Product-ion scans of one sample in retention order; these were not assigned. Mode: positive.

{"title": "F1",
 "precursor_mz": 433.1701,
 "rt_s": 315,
 "peakList": [[111.116, 23], [121.039, 100], [125.055, 24], [133.084, 23], [149.132, 27], [167.069, 25], [211.151, 23], [228.150, 27], [229.190, 25], [244.067, 26], [283.157, 29], [287.203, 24], [327.053, 24], [330.036, 24], [401.252, 25], [417.270, 44], [431.239, 30]]}

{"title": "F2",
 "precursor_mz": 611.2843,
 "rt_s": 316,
 "peakList": [[103.064, 3], [105.032, 6], [123.042, 4], [131.075, 3], [133.086, 5], [149.089, 3], [177.089, 26], [201.114, 4], [208.100, 3], [226.082, 7], [227.079, 3], [249.194, 3], [257.073, 7], [265.149, 3], [275.080, 12], [276.100, 4], [281.093, 4], [289.039, 4], [293.191, 3], [343.081, 5], [345.093, 5], [361.091, 11], [363.114, 3], [364.109, 4], [365.119, 3], [367.120, 3], [379.108, 16], [395.211, 4], [403.133, 6], [414.178, 100], [414.679, 44], [415.183, 18], [415.683, 7], [465.721, 4], [593.357, 3], [609.346, 3]]}

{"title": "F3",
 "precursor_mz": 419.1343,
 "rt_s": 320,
 "peakList": [[107.043, 4], [129.057, 4], [132.021, 5], [153.089, 5], [165.056, 5], [175.109, 5], [177.088, 6], [178.060, 4], [179.072, 4], [197.003, 5], [199.074, 4], [200.040, 4], [201.049, 5], [202.064, 5], [203.066, 5], [229.118, 5], [239.119, 4], [241.082, 5], [247.058, 4], [254.063, 5], [269.048, 5], [277.107, 5], [286.038, 5], [286.186, 4], [292.048, 4], [297.035, 5], [303.048, 12], [323.148, 5], [336.248, 6], [344.052, 6], [346.069, 7], [359.053, 5], [374.057, 4], [401.206, 7], [417.187, 100], [419.132, 77]]}

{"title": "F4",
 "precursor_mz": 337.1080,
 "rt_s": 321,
 "peakList": [[127.071, 3], [133.100, 3], [151.093, 3], [240.974, 3], [244.101, 3], [251.121, 3], [277.167, 3], [278.861, 4], [281.067, 3], [299.048, 3], [319.220, 6], [335.219, 20], [337.104, 100]]}

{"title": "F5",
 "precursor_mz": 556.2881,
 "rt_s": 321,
 "peakList": [[91.051, 19], [111.042, 19], [111.078, 21], [115.052, 16], [129.053, 16], [131.082, 19], [137.055, 17], [139.071, 18], [143.106, 46], [154.877, 18], [160.094, 21], [168.114, 19], [191.151, 19], [211.166, 17], [215.113, 17], [217.089, 19], [221.138, 18], [227.172, 19], [234.074, 19], [243.152, 18], [251.162, 18], [257.111, 19], [287.156, 19], [307.189, 18], [329.271, 19], [337.102, 31], [353.198, 18], [359.235, 18], [405.673, 19], [409.708, 17], [521.343, 18], [537.305, 17], [537.349, 42], [540.323, 17], [554.371, 37], [556.280, 100]]}

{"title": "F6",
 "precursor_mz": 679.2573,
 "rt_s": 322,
 "peakList": [[125.093, 14], [146.096, 8], [172.998, 9], [199.127, 10], [204.974, 10], [207.790, 10], [212.103, 8], [227.133, 9], [231.099, 8], [305.192, 9], [320.872, 10], [321.182, 10], [337.103, 69], [339.131, 8], [340.073, 8], [346.168, 8], [353.191, 8], [360.273, 10], [361.164, 8], [365.136, 100], [366.139, 22], [366.229, 10], [367.153, 15], [387.161, 8], [416.720, 10], [445.283, 9], [464.285, 8], [465.172, 8], [479.241, 8], [485.522, 11], [523.141, 8], [527.730, 8], [538.006, 8], [558.201, 9], [669.377, 10], [677.420, 9]]}

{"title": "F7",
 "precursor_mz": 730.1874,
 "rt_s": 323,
 "peakList": [[105.068, 8], [120.085, 11], [133.092, 10], [144.055, 8], [149.059, 26], [150.060, 8], [160.987, 11], [161.989, 9], [164.999, 9], [179.001, 10], [192.109, 9], [215.022, 13], [219.115, 9], [224.158, 9], [233.152, 8], [239.033, 9], [249.043, 8], [253.078, 9], [326.283, 10], [337.098, 9], [371.675, 9], [391.086, 9], [392.200, 9], [397.355, 9], [401.236, 10], [409.220, 8], [411.266, 11], [414.171, 8], [416.063, 45], [417.069, 14], [420.266, 9], [434.075, 100], [435.076, 25], [526.274, 9], [534.612, 8], [707.765, 9]]}

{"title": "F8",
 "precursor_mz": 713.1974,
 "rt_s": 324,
 "peakList": [[111.082, 9], [117.084, 10], [149.058, 28], [155.103, 9], [160.987, 14], [173.092, 7], [179.000, 10], [179.064, 9], [215.020, 14], [216.027, 13], [251.165, 9], [265.169, 9], [287.061, 8], [289.065, 10], [295.056, 8], [318.693, 10], [325.239, 8], [337.106, 9], [342.103, 8], [351.108, 8], [371.086, 14], [397.208, 9], [399.074, 100], [400.082, 14], [400.711, 8], [403.202, 8], [417.081, 29], [418.094, 10], [419.158, 10], [448.729, 8], [451.348, 9], [461.218, 8], [510.216, 9], [545.261, 8], [681.457, 8], [695.400, 9]]}

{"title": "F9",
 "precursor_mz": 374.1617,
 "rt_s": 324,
 "peakList": [[105.032, 26], [106.038, 5], [122.106, 3], [149.059, 100], [150.063, 26], [268.262, 6], [269.257, 3], [315.123, 5], [371.327, 4]]}

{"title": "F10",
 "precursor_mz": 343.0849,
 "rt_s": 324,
 "peakList": [[105.031, 94], [107.086, 10], [125.094, 7], [137.969, 9], [149.059, 65], [150.063, 10], [150.981, 11], [153.987, 8], [157.087, 8], [163.073, 62], [164.075, 9], [164.994, 8], [167.008, 7], [167.998, 8], [180.980, 7], [190.168, 7], [192.972, 8], [193.120, 7], [194.972, 15], [211.991, 7], [215.137, 8], [238.999, 12], [265.008, 18], [266.014, 8], [267.013, 19], [283.026, 29], [287.024, 8], [289.021, 12], [325.229, 10], [327.268, 9], [340.108, 12], [341.086, 14], [341.154, 9], [341.253, 12], [341.303, 11], [343.083, 100]]}

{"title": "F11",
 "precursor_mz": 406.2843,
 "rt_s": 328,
 "peakList": [[93.071, 5], [95.048, 4], [105.071, 4], [106.951, 4], [107.050, 11], [115.050, 4], [121.109, 4], [135.079, 42], [142.077, 4], [161.097, 9], [173.099, 16], [177.127, 4], [178.092, 4], [181.084, 4], [191.106, 100], [192.111, 13], [193.112, 7], [197.990, 4], [201.146, 13], [202.146, 7], [209.120, 5], [237.146, 67], [238.151, 13], [239.154, 5], [245.135, 6], [246.140, 4], [252.107, 4], [311.669, 5], [332.134, 4], [336.052, 4], [346.212, 5], [368.202, 5], [370.227, 4], [371.245, 5], [404.173, 4], [404.248, 9]]}

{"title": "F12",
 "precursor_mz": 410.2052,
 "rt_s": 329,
 "peakList": [[105.033, 89], [109.067, 56], [123.044, 61], [130.078, 56], [145.043, 64], [155.110, 64], [161.004, 58], [177.093, 58], [183.172, 56], [209.148, 56], [219.024, 53], [222.130, 81], [229.082, 58], [237.187, 53], [253.183, 53], [265.046, 69], [277.187, 61], [282.191, 53], [289.722, 67], [292.198, 53], [298.048, 61], [327.221, 61], [346.242, 53], [351.157, 58], [359.255, 58], [371.169, 56], [371.196, 53], [375.247, 50], [377.254, 53], [388.292, 53], [391.246, 56], [394.298, 53], [407.183, 53], [407.246, 53], [408.212, 50], [408.235, 100]]}

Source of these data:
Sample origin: Homo sapiens
MS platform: maXis
Material: skin swab
Data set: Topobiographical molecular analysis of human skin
